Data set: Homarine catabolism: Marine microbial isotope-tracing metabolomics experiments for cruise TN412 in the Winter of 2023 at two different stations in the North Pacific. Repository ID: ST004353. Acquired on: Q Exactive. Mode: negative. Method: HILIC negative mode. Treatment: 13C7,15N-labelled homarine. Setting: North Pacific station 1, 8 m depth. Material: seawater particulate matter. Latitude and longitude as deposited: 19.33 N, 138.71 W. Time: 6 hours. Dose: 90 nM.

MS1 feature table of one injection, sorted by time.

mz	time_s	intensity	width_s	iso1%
177.041	1176	4.6e4	26	-
100.003	1178	5.0e4	34	-
174.974	1180	4.7e4	29	-
157.011	1180	4.5e4	29	-
254.923	1181	4.9e4	6	-
312.896	1188	5.4e4	7	-
230.967	1188	4.4e4	5	-
61.026	1189	6.4e4	10	-
84.027	1189	5.6e4	7	-
117.045	1189	5.0e4	5	-
200.057	1189	4.3e4	7	-
312.398	1190	6.1e4	16	-
311.398	1191	5.2e4	59	-
200.094	1191	4.5e4	5	-
179.057	1191	4.3e4	6	-
154.061	1192	5.3e4	7	-
76.003	1192	4.9e4	11	-
178.915	1193	4.7e4	14	-
147.056	1193	4.7e4	11	-
115.014	1193	4.5e4	8	-
254.924	1193	4.3e4	16	-
94.979	1194	4.5e5	7	-
117.018	1196	4.5e4	33	-
258.944	1200	4.3e4	25	-
61.027	1200	7.6e4	11	-
94.992	1201	2.5e5	124	-
173.083	1203	1.1e5	18	-
92.032	1203	8.6e4	18	-
87.019	1203	4.6e4	72	-
123.055	1204	4.1e5	10	-
125.035	1204	2.3e5	12	-
152.046	1204	1.8e5	11	-
198.078	1204	1.3e5	12	-
114.019	1204	1.1e5	12	-
117.019	1204	8.7e4	14	-
191.057	1204	8.0e4	10	-
179.057	1204	7.1e4	16	-
97.003	1204	6.4e4	7	-
162.078	1204	6.1e4	23	-
210.078	1204	6.0e4	14	-
143.035	1204	5.7e4	11	-
100.003	1204	5.0e4	27	-
121.059	1204	4.2e4	8	-
115.014	1205	4.5e4	8	-
138.030	1206	9.6e4	11	-
127.050	1206	9.5e4	12	-
160.062	1206	8.1e4	11	-
154.061	1206	6.1e4	12	-
180.077	1206	5.4e4	11	-
132.019	1206	5.0e4	16	-
230.105	1206	5.0e4	9	-
108.044	1206	4.9e4	8	-
141.030	1206	4.5e4	8	-
85.040	1206	4.4e4	18	-
214.081	1207	1.4e5	55	-
211.912	1207	4.2e4	8	-
80.964	1208	3.9e5	90	-
108.019	1208	2.9e5	10	-
113.035	1208	1.4e5	10	-
140.046	1208	1.4e5	11	-
139.050	1208	1.3e5	10	-
134.071	1208	1.0e5	13	-
216.089	1208	9.9e4	13	-
104.024	1208	9.7e4	10	-
135.030	1208	9.2e4	11	-
94.004	1208	9.0e4	13	-
137.046	1208	8.0e4	9	-
135.067	1208	6.7e4	12	-
117.045	1208	6.6e4	12	-
188.057	1208	6.6e4	15	-
76.003	1208	6.4e4	10	-
126.030	1208	6.0e4	8	-
146.054	1208	5.0e4	10	-
95.060	1208	5.0e4	11	-
167.057	1208	4.5e4	8	-
148.062	1208	4.4e4	16	-
107.024	1209	4.4e5	11	-
81.045	1209	4.2e5	11	-
110.035	1209	3.9e5	11	-
95.024	1209	3.9e5	10	-
82.040	1209	3.8e5	12	-
124.051	1209	2.9e5	11	-
93.008	1209	2.4e5	14	-
111.055	1209	2.2e5	10	-
186.078	1209	1.8e5	19	-
111.019	1209	1.7e5	12	-
166.061	1209	1.7e5	12	-
69.008	1209	1.7e5	13	-
160.051	1209	1.6e5	13	-
99.019	1209	1.5e5	10	-
164.046	1209	1.3e5	11	-
96.008	1209	1.3e5	15	-
190.073	1209	1.2e5	12	-
165.077	1209	1.1e5	10	-
98.035	1209	1.0e5	15	-
72.008	1209	9.1e4	9	-
225.089	1209	7.0e4	15	-
71.013	1209	6.2e4	144	-
165.041	1209	5.9e4	12	-
73.016	1209	5.1e4	10	-
199.062	1209	5.1e4	13	-
131.035	1210	4.4e5	11	-
130.040	1210	4.3e5	11	-
61.001	1210	3.7e5	31	-
90.009	1210	3.5e5	11	-
150.066	1210	3.4e5	10	-
157.051	1210	2.9e5	11	12
121.040	1210	2.8e5	10	-
171.067	1210	2.7e5	11	-
144.056	1210	2.0e5	6	-
116.024	1210	1.9e5	18	-
137.035	1210	1.7e5	6	-
146.071	1210	1.4e5	12	-
146.035	1210	1.3e5	14	-
89.013	1210	1.3e5	8	-
108.056	1210	1.1e5	11	-
123.019	1210	1.1e5	11	-
156.056	1210	9.3e4	10	-
119.060	1210	8.5e4	8	-
201.078	1210	8.4e4	22	-
161.082	1210	8.1e4	15	-
115.029	1210	7.8e4	14	-
203.093	1210	6.9e4	10	-
183.067	1210	6.9e4	15	-
205.073	1210	6.7e4	10	-
117.020	1210	6.6e4	6	-
174.078	1210	6.6e4	16	-
158.071	1210	6.0e4	16	-
135.019	1210	5.8e4	9	-
149.035	1210	5.6e4	13	-
159.030	1210	5.3e4	13	-
123.030	1210	4.9e4	8	-
84.044	1210	4.5e4	8	-
134.035	1211	4.5e5	11	-
163.062	1211	4.4e5	11	7
121.051	1211	4.2e5	11	-
118.040	1211	3.6e5	13	-
133.051	1211	3.2e5	11	-
86.024	1211	2.9e5	11	-
159.067	1211	2.8e5	11	-
175.062	1211	2.7e5	13	-
97.040	1211	2.6e5	11	-
147.067	1211	2.4e5	11	-
98.024	1211	2.3e5	11	-
162.067	1211	2.3e5	11	-
149.046	1211	2.3e5	11	-
138.066	1211	2.2e5	11	-
189.078	1211	2.0e5	10	-
67.029	1211	1.7e5	11	-
177.078	1211	1.7e5	13	-
119.024	1211	1.7e5	12	-
187.062	1211	1.6e5	19	-
161.046	1211	1.5e5	12	-
96.056	1211	1.5e5	6	-
133.040	1211	1.4e5	12	-
202.073	1211	1.3e5	11	-
173.046	1211	1.2e5	11	-
94.029	1211	1.2e5	14	-
172.062	1211	1.2e5	13	-
150.030	1211	1.1e5	8	-
178.061	1211	9.6e4	12	-
174.067	1211	9.1e4	12	-
228.089	1211	8.1e4	10	-
158.046	1211	7.9e4	6	-
184.062	1211	7.7e4	14	-
151.050	1211	7.4e4	11	-
110.024	1211	7.3e4	17	-
185.083	1211	7.1e4	11	-
193.073	1211	6.7e4	21	-
151.062	1211	6.6e4	11	-
147.030	1211	6.5e4	11	-
176.046	1211	5.8e4	16	-
176.082	1211	5.7e4	13	-
196.062	1211	5.2e4	26	-
147.056	1211	5.1e4	12	-
169.051	1211	4.6e4	11	-
72.992	1211	4.5e4	17	-
176.057	1211	4.2e4	8	-
65.997	1212	3.4e5	12	-
76.987	1212	2.3e5	13	-
79.029	1212	8.9e4	11	-
204.089	1212	7.3e4	10	-
200.094	1212	6.6e4	10	-
94.040	1212	5.0e4	25	-
93.045	1212	4.5e4	10	-
116.034	1212	4.4e4	15	-
254.924	1214	4.7e4	22	-
238.892	1215	4.3e4	19	-
242.933	1217	4.8e4	39	-
256.424	1218	5.2e4	20	-
61.002	1219	1.5e5	7	-
255.923	1219	6.2e4	22	-
120.056	1220	1.9e5	8	-
147.067	1220	8.3e4	8	-
133.040	1220	6.9e4	9	-
61.027	1221	8.2e4	22	-
310.898	1221	6.0e4	26	-
230.967	1222	5.4e4	29	-
132.056	1223	3.2e5	11	-
145.051	1223	2.3e5	10	-
